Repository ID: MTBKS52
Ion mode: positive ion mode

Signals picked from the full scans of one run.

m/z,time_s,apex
515.318,697,6.2e1
431.201,697,4.6e1
1082.558,697,4.1e1
406.179,697,3.3e1
799.436,697,3.2e1
553.282,697,3.1e1
801.933,697,2.8e1
407.195,697,2.7e1
617.245,697,2.6e1
802.453,697,2.1e1
1148.517,697,1.6e1
571.239,697,5.8e1
309.207,697,3.5e1
501.281,697,1.8e1
110.018,698,3.3e1
158.964,699,5.9e1
128.952,700,2.8e1
313.271,700,1.8e1
652.224,700,1.9e1
650.217,701,3.2e1
580.299,701,4.7e1
186.967,701,3.4e1
651.232,702,4.4e1
653.227,702,3.9e1
319.230,702,3.6e1
319.223,702,3.7e1
350.156,702,3.0e1
333.149,702,2.9e1
243.212,702,1.5e1
335.152,703,5.0e1
139.991,703,3.8e1
184.986,703,3.3e1
332.336,703,2.1e1
374.170,703,1.9e1
143.963,704,2.4e1
353.160,704,2.3e1
141.960,704,3.2e1
184.990,704,3.1e1
113.965,705,3.4e1
112.517,705,1.6e1
336.153,705,1.5e1
306.280,706,2.0e1
141.963,706,4.3e1
478.295,706,3.5e1
115.965,706,2.5e1
504.280,707,2.6e1
319.225,707,1.7e1
112.513,707,1.7e1
139.989,708,4.3e1
494.323,709,2.5e1
455.303,709,2.5e1
184.985,709,3.1e1
140.997,709,1.8e1
498.356,711,2.0e1
128.952,712,2.0e1
563.197,713,2.4e1
253.051,713,3.8e1
472.245,713,2.2e1
465.269,714,2.9e1
141.962,714,3.0e1
530.249,714,2.4e1
561.192,714,1.6e1
939.507,714,1.5e1
141.987,715,2.0e1
939.488,715,1.8e1
455.216,716,4.9e1
261.225,716,3.2e1
489.149,716,2.5e1
100.508,717,3.4e1
165.992,718,1.9e1
112.517,719,2.2e1
487.157,719,1.6e1
533.364,720,3.0e1
489.346,721,5.5e1
179.148,721,1.6e1
677.374,722,4.8e1
184.988,722,3.3e1
140.996,722,2.9e1
113.967,722,2.7e1
467.369,722,1.8e1
498.408,722,1.7e1
485.391,722,1.4e1
440.359,722,5.4e1
317.210,722,3.5e1
331.288,722,3.2e1
424.357,722,2.7e1
468.387,722,1.9e1
410.341,723,2.8e1
454.378,723,2.7e1
423.334,723,2.5e1
322.302,723,2.1e1
291.252,723,1.7e1
396.333,723,2.9e1
182.970,723,2.4e1
381.335,723,1.6e1
415.302,725,1.6e1
143.960,726,2.8e1
476.276,727,3.9e1
907.586,727,1.6e1
241.884,727,1.5e1
182.972,729,3.1e1
415.304,729,2.0e1
596.261,730,2.5e1
314.034,730,1.7e1
203.106,730,1.6e1
619.286,730,5.4e1
296.138,730,3.4e1
520.342,730,2.3e1
161.096,730,1.8e1
276.629,730,1.8e1
574.779,730,1.6e1
598.285,731,5.2e1
297.145,731,5.1e1
184.986,731,3.7e1
591.263,731,3.0e1
371.274,731,1.5e1
524.795,731,2.8e1
296.143,731,2.7e1
223.988,732,1.6e1
263.237,733,2.1e1
355.293,733,1.6e1
539.320,734,2.1e1
544.341,735,3.6e1
455.224,735,2.9e1
115.965,735,2.1e1
243.885,735,1.8e1
240.103,735,2.9e1
412.212,735,2.1e1
158.965,736,4.6e1
145.956,739,1.6e1
335.264,740,3.9e1
112.517,741,2.4e1
529.251,743,2.7e1
703.390,743,2.7e1
142.983,743,1.8e1
336.265,743,3.3e1
507.278,744,2.2e1
471.244,744,2.1e1
140.996,745,2.2e1
433.241,745,2.0e1
128.952,745,1.8e1
184.990,746,3.9e1
142.992,746,1.5e1
145.960,747,1.5e1
433.233,748,1.9e1
143.963,748,3.6e1
115.963,748,2.2e1
263.241,749,2.3e1
539.328,749,4.5e1
539.315,750,3.9e1
241.884,750,2.3e1
110.018,750,3.6e1
100.011,751,1.9e1
111.982,751,1.5e1
544.337,752,4.5e1
158.965,752,4.3e1
412.209,752,2.8e1
545.349,752,1.8e1
553.295,752,1.5e1
140.994,753,2.5e1
241.889,753,1.9e1
165.987,753,1.7e1
243.886,754,1.6e1
149.026,754,5.2e1
113.016,754,2.3e1
149.024,755,5.6e1
301.143,755,4.6e1
139.989,756,6.1e1
137.965,756,1.4e1
182.968,757,3.1e1
165.990,758,2.0e1
241.884,758,1.9e1
473.341,758,1.7e1
142.992,760,1.4e1
145.956,761,1.6e1
113.014,761,2.0e1
223.992,761,1.7e1
546.321,762,4.6e1
115.967,762,3.1e1
580.347,762,1.7e1
182.968,763,2.4e1
112.518,763,2.1e1
241.888,764,2.0e1
143.961,765,4.3e1
588.365,766,5.6e1
622.380,766,4.1e1
140.995,766,2.8e1
303.693,766,1.5e1
113.966,767,3.2e1
141.958,768,3.3e1
184.987,769,4.9e1
490.273,771,1.7e1
156.986,771,1.5e1
489.261,772,6.0e1
335.258,772,4.8e1
529.256,772,2.8e1
243.887,772,2.1e1
471.246,772,4.5e1
473.158,773,2.2e1
562.194,774,2.4e1
469.111,774,2.0e1
564.197,774,1.4e1
279.231,775,2.7e1
562.204,775,2.0e1
473.271,775,5.8e1
158.967,775,3.7e1
182.971,775,3.0e1
473.264,776,5.5e1
565.212,776,5.3e1
140.994,776,2.3e1
604.210,776,2.1e1
1017.570,777,1.9e1
165.987,777,2.2e1
546.316,778,6.8e1
580.334,778,2.3e1
228.231,778,1.8e1
510.358,779,5.1e1
334.313,779,2.2e1
117.962,779,1.4e1
659.368,781,7.3e1
588.373,781,5.0e1
466.218,781,5.0e1
890.553,781,4.4e1
693.459,781,2.9e1
812.461,781,2.0e1
336.257,781,1.5e1
223.991,781,2.2e1
113.963,783,2.6e1
145.954,783,1.6e1
142.991,783,1.8e1
639.408,785,2.4e1
115.967,786,2.7e1
466.712,786,2.0e1
101.073,786,1.5e1
711.461,786,7.1e1
873.519,786,4.7e1
874.533,786,3.0e1
141.961,786,3.0e1
550.418,786,2.9e1
747.431,786,1.9e1
532.404,787,5.1e1
466.219,787,4.8e1
158.963,787,3.3e1
335.257,787,3.0e1
812.465,787,1.9e1
890.544,787,5.1e1
271.191,787,2.0e1
464.228,787,1.9e1
100.011,787,1.5e1
279.198,788,4.8e1
301.214,788,1.9e1
551.368,788,1.9e1
383.282,788,1.7e1
353.269,789,5.2e1
182.968,791,3.8e1
154.971,791,2.3e1
165.988,791,1.9e1
158.964,792,3.3e1
507.327,792,2.1e1
435.254,793,6.7e1
186.982,793,3.7e1
140.998,793,2.8e1
869.506,793,2.6e1
145.953,793,2.2e1
457.237,794,7.2e1
263.236,795,4.2e1
493.171,795,3.1e1
491.170,795,5.7e1
489.176,795,2.3e1
488.173,795,1.5e1
241.887,796,2.3e1
101.072,796,1.6e1
141.958,797,2.6e1
165.990,797,1.6e1
182.969,798,2.9e1
515.328,798,1.7e1
184.987,799,5.4e1
113.968,799,2.2e1
284.916,800,1.6e1
143.962,801,4.5e1
140.996,801,3.2e1
158.965,801,2.6e1
115.967,802,3.1e1
354.278,802,2.6e1
243.889,802,3.2e1
113.964,802,2.7e1
335.262,803,1.7e1
182.965,804,3.5e1
555.302,804,1.6e1
141.987,805,3.0e1
125.968,805,1.7e1
417.238,805,4.2e1
284.912,805,1.5e1
186.979,806,3.7e1
263.242,806,2.2e1
113.015,806,3.0e1
165.989,806,2.2e1
338.275,807,3.8e1
451.159,807,1.6e1
939.495,808,1.6e1
270.598,809,2.9e1
531.270,809,4.3e1
339.288,809,2.4e1
1045.460,809,1.6e1
291.116,810,3.7e1
512.721,810,3.1e1
115.964,810,2.2e1
510.731,810,1.8e1
1525.708,810,1.5e1
473.267,810,7.1e1
271.095,810,4.9e1
511.734,810,4.5e1
992.550,810,3.4e1
1009.511,810,2.4e1
582.222,810,2.3e1
1013.550,810,2.1e1
781.821,810,1.7e1
968.530,810,1.6e1
484.280,811,5.1e1
467.271,811,3.9e1
709.201,811,3.0e1
528.325,811,2.7e1
457.248,811,2.0e1
509.288,811,6.7e1
578.196,811,6.3e1
893.496,811,5.7e1
512.222,811,5.5e1
1018.474,811,2.8e1
492.278,811,2.8e1
1009.488,811,2.4e1
101.506,811,1.8e1
701.476,811,1.6e1
1506.755,811,1.6e1
779.811,811,1.6e1
988.537,812,7.1e1
947.525,812,6.0e1
1023.456,812,5.5e1
291.608,812,5.3e1
1019.468,812,4.8e1
580.216,812,3.1e1
948.542,812,3.1e1
918.530,812,2.4e1
514.315,812,2.4e1
1505.714,812,2.2e1
1025.471,812,2.1e1
527.231,812,2.0e1
289.605,812,2.0e1
536.189,812,6.2e1
300.980,812,3.9e1
1503.741,812,3.8e1
1047.448,812,1.9e1
1022.474,813,6.6e1
781.319,813,2.3e1
269.098,813,2.0e1
1123.384,813,1.8e1
1043.444,813,1.5e1
967.551,813,5.9e1
780.329,813,2.7e1
507.267,814,3.4e1
639.120,814,3.3e1
579.201,814,2.9e1
304.974,814,5.8e1
779.322,814,1.8e1
537.680,814,1.5e1
538.189,815,3.5e1
539.686,815,2.1e1
529.389,815,2.0e1
165.991,815,1.5e1
562.307,815,1.5e1
270.597,815,3.0e1
145.955,815,1.8e1
527.241,816,1.9e1
141.991,816,1.9e1
291.106,817,2.2e1
158.962,817,2.1e1
142.993,817,2.0e1
112.516,818,3.1e1
534.286,819,3.3e1
223.989,819,2.4e1
291.611,819,2.7e1
186.978,820,2.8e1
158.964,820,2.0e1
302.973,821,4.1e1
418.246,822,1.5e1
333.140,823,4.8e1
457.233,823,3.2e1
165.988,823,2.0e1
491.169,823,2.5e1
270.100,823,2.1e1
113.015,824,2.9e1
336.329,824,7.5e1
607.256,824,5.5e1
141.960,824,3.2e1
417.242,825,6.4e1
243.887,825,3.0e1
376.320,825,2.5e1
101.071,825,2.2e1
457.243,826,3.3e1
145.961,826,2.1e1
545.385,826,4.7e1
